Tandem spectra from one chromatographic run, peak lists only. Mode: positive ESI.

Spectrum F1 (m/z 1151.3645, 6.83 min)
184.0734 8
723.4865 4
748.5848 23
760.5827 100
761.5871 19
782.5653 54
783.5624 6
786.5942 4
1151.3579 10

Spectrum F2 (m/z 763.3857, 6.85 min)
124.9999 3
184.0737 100
185.0763 42
186.0777 30
187.0803 4
748.5814 18
749.5867 4
760.5828 17
761.1497 5
761.5870 5

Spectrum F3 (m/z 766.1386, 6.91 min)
184.0741 5
186.0772 3
339.2877 7
625.5160 100
761.5999 4

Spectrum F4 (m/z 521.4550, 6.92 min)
236.2360 3
237.2424 6
252.2678 8
253.2700 9
264.2669 93
265.2712 97
282.2789 15
283.2840 8
491.5039 7
503.5018 19
519.8112 4
521.4589 100

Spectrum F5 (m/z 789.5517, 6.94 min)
124.9997 3
184.0736 100
185.0765 44
186.0777 31
187.0806 4
774.5978 3
786.6012 4
787.0721 7
787.6012 3

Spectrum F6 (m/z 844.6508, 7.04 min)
184.0734 13
786.5993 100
844.6504 18

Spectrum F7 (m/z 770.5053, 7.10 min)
341.3049 5
342.3092 7
343.3115 4
627.5331 12
628.5371 20
629.5405 100

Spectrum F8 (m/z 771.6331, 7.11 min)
184.0732 3
628.5366 12
629.5440 16
630.5471 100

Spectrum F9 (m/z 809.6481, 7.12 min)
146.9824 2
184.0730 47
185.0759 2
604.5354 3
625.5132 2
626.5182 11
666.5519 1
668.5580 8
750.5101 16
774.5966 2
786.5948 2
787.6070 2
788.6104 2
809.6422 100

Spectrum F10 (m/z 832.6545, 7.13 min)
184.0733 15
691.5624 6
774.5985 100
832.6433 14

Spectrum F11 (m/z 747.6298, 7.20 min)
184.0735 100
185.0761 10
195.0352 5
604.5328 11
605.5411 9
606.5435 52

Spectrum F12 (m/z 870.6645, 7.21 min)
184.0729 11
812.6136 100
870.6644 18

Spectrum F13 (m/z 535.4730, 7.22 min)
250.2536 3
252.2702 11
253.2713 8
264.2689 92
265.2721 100
282.2797 13
283.2830 14
505.5260 5
517.5178 25

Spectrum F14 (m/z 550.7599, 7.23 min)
264.2727 100
265.2673 35
280.2654 36
282.2844 18
294.2857 28
532.5067 49

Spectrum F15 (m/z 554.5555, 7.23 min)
253.2703 6
264.2679 25
265.2718 42
266.2745 22
281.2971 4
282.2791 12
283.2820 6
284.2859 3
299.3059 3
310.3088 4
506.5175 4
518.5177 11
536.5298 100
537.5347 48

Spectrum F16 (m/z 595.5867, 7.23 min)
59.0628 16
296.2273 2
309.2394 5
310.2408 3
325.2725 8
325.2894 2
326.2788 13
328.2950 2
339.2887 9
340.2919 10
537.5312 8
560.4758 22
578.4813 4
595.5846 100

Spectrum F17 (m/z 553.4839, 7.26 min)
252.2690 5
253.2716 4
264.2690 48
265.2722 51
282.2801 7
283.2832 7
505.5162 4
517.5157 14
535.5278 100

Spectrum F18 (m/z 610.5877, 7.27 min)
310.2447 4
311.2572 22
312.2614 43
313.2652 30
337.2737 15
338.2769 31
339.2820 29
340.2928 13
341.2950 9
575.4926 100
593.5036 22

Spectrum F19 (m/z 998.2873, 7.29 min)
223.0615 1
266.9995 2
281.0518 7
297.0826 2
341.0180 6
355.0700 20
371.0998 23
415.0369 2
429.0883 16
445.1194 15
503.1072 7
519.1365 2
963.2465 12
998.2871 100

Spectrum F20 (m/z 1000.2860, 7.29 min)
355.0701 9
356.0732 5
357.0673 5
371.1020 10
372.1032 5
373.0995 5
429.0860 7
430.0900 4
431.0835 5
445.1172 6
446.1190 3
447.1164 4
965.2475 13
1000.2856 100

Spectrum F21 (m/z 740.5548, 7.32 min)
271.2373 1
293.2816 1
313.2736 3
339.2968 2
363.2875 26
364.2695 2
377.3046 4
378.2768 13
486.2877 2
486.3022 1
500.3059 1
599.5015 32
738.1613 2
740.5534 100

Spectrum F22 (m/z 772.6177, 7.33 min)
184.0732 8
629.5475 11
630.5514 16
631.5541 100

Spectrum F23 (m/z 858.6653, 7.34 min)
184.0726 15
630.5511 13
673.6119 5
717.5743 4
771.5710 11
800.6161 100
813.6140 3

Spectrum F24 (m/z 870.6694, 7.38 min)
184.0736 11
630.5517 5
771.5711 5
812.6131 100
870.6646 19

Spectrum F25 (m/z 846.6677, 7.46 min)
184.0736 13
705.5790 5
788.6140 100
846.6658 14

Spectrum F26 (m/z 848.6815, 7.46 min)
184.0724 11
707.5867 4
789.6170 13
790.6199 100

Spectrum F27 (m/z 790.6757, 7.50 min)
125.0002 7
184.0736 100
185.0762 55
186.0780 28
788.0858 15

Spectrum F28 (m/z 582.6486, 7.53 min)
236.2370 8
252.2646 8
264.2679 18
270.2421 17
298.2805 14
309.2429 6
311.2580 77
313.2718 100
337.2722 9
339.2867 26
341.3070 6
547.4711 91
549.4562 9
565.5378 5

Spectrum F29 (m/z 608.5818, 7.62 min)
233.1911 12
309.2444 25
311.2570 18
313.2735 36
326.3035 9
337.2749 10
339.2902 100
341.3058 76
440.2042 10
496.2686 20
552.3258 18
552.3525 8
573.4872 86
591.4962 21

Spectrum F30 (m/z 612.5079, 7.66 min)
311.2591 25
312.2627 43
313.2673 35
314.2787 13
315.2812 8
337.2743 4
338.2787 9
339.2895 40
340.2935 67
341.2967 50
575.5031 4
576.5059 7
577.5080 100
595.5203 13

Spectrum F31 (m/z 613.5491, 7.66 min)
311.2585 9
312.2621 21
313.2654 25
314.2706 16
315.2802 7
339.2874 16
340.2932 33
341.2961 38
342.2993 21
576.5040 7
577.5059 6
578.5123 100
596.5214 10
613.5484 39

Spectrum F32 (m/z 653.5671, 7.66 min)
59.0637 46
60.0661 7
60.0860 6
311.2542 5
313.2777 4
339.2884 12
340.2929 6
575.4714 4
575.4968 7
576.5123 13
635.6317 6
636.3862 6
636.5714 10
653.5704 100

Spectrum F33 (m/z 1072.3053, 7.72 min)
221.0849 1
266.9966 2
281.0508 5
341.0168 5
355.0691 20
371.1006 18
415.0326 1
429.0887 12
445.1190 13
503.1046 6
519.1370 3
577.1254 2
1037.2700 12
1072.3019 100

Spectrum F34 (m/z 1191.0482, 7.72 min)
299.2589 9
311.2588 16
313.2739 18
327.2899 5
337.2736 6
339.2899 37
563.5028 34
575.5021 48
581.5119 9
593.5140 9
598.5391 61
610.5387 100
636.5541 11
1191.0427 20

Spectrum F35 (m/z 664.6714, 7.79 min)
282.2798 10
299.3056 7
309.3266 7
310.3092 11
327.3377 8
495.2667 9
496.2698 16
552.3331 20
565.5651 100
608.3939 22
628.6002 8
629.5410 8
646.6100 32
664.6689 34

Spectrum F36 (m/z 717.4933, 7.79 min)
184.0736 12
295.2135 3
319.1962 24
321.2079 11
337.2018 4
345.2099 5
347.2254 5
375.2255 6
426.3364 2
576.4990 19
597.4655 2
655.4185 3
657.4766 41
717.5001 100

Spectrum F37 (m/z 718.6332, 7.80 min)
55.0578 1
83.0867 3
100.1134 37
184.0751 7
319.1959 2
321.2071 1
322.2161 1
327.2925 2
524.5707 2
577.5170 28
603.5294 6
658.4747 5
718.6304 100

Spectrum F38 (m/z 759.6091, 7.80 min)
116.9696 7
184.0737 100
185.0767 11
195.0365 80
565.5621 7
618.5558 5

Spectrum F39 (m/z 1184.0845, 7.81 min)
565.5661 100
603.4946 94
615.4973 4

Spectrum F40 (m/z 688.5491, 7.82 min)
149.0238 26
313.2722 12
314.2766 19
315.2820 8
339.2903 13
340.2910 19
341.2968 14
365.2991 7
366.3098 5
389.2694 7
393.3705 9
414.3072 5
653.5398 20
671.5338 100

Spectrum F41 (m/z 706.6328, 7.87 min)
88.0771 12
100.1128 85
184.0734 100
185.0751 3
307.1946 4
308.2025 5
321.2156 8
322.2174 5
334.2371 3
337.3096 4
565.5527 30
591.5263 5
646.4738 14
671.5651 4

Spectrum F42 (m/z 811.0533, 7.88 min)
184.0732 8
264.2680 34
282.2765 3
612.6071 15
627.5338 3
627.5851 10
630.6155 51
648.6290 6
669.5800 15
751.5773 17
792.6677 100
793.6687 3

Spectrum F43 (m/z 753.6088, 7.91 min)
59.0634 14
321.2134 1
339.2863 7
363.2866 3
612.5645 5
633.4698 8
693.4738 5
693.5055 6
693.5310 2
710.5040 4
718.6005 4
723.5858 1
744.9500 2
753.6083 100

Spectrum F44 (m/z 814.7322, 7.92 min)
125.0008 6
184.0740 100
185.0768 37
796.6741 17
812.0699 12

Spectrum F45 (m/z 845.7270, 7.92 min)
184.0738 24
648.6213 11
666.6393 24
787.6649 100
810.6663 5
828.6873 21

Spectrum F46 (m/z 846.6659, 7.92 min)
184.0742 17
661.6105 4
667.6415 8
788.6146 100
829.6924 7

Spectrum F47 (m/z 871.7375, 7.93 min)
184.0736 18
813.6811 100
871.7288 12

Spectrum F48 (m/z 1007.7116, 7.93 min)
184.0737 13
813.6816 100
1007.7051 20

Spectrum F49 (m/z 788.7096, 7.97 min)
125.0005 5
184.0740 100
185.0768 23
770.6591 8
786.1243 9

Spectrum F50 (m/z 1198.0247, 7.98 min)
579.5772 12
591.4974 22
601.5535 42
602.5604 82
603.4973 22
603.5601 38
613.5561 4
617.5096 43
629.5097 100
652.5910 4
694.6716 3
776.5942 4
1180.8204 15

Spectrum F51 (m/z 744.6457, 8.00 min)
100.1134 9
184.0728 8
339.2888 7
603.5304 100
744.6435 26

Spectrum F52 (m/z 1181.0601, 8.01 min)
313.2750 41
339.2909 26
341.3049 3
551.5037 43
569.5131 7
577.5192 59
586.5412 35
595.5301 15
612.5563 100
1181.0601 23

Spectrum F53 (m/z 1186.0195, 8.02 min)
591.4945 34
617.5114 100
1186.0120 36

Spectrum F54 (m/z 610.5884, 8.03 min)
236.2344 3
264.2694 8
270.2416 6
309.2491 3
311.2587 50
313.2740 13
337.2744 9
339.2893 57
341.3050 14
575.5015 100
593.5159 9

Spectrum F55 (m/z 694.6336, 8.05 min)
83.0870 2
100.1132 48
321.2104 2
339.2875 2
378.2395 2
577.5763 3
579.5308 23
634.4725 8
694.6293 100

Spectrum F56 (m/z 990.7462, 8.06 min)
264.2683 7
618.6164 7
630.6154 29
632.6361 3
648.6268 78
666.6374 10
810.6775 6
972.7294 100
990.7375 76

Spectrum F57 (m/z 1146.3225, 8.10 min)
221.0833 1
281.0502 3
341.0174 4
355.0695 14
371.1005 13
429.0877 12
445.1205 10
503.1085 4
519.1417 2
577.1253 1
651.1404 1
709.6146 1
1111.2876 12
1146.3231 100

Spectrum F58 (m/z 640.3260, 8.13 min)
266.2568 3
339.2900 64
340.2935 96
341.2967 64
603.5370 4
604.5385 25
605.5394 100
623.5530 14

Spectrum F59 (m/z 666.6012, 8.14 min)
339.2893 10
340.2919 19
341.2959 14
365.3042 8
366.3082 14
367.3106 12
631.5557 61
648.6328 4
649.5645 14
666.6003 100

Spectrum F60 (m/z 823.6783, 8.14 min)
640.6012 55
682.5865 4
764.5934 100

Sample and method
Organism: Homo sapiens
Material: cultured liver cells
Method: positive mode QTOF
Strain: HepG2
Data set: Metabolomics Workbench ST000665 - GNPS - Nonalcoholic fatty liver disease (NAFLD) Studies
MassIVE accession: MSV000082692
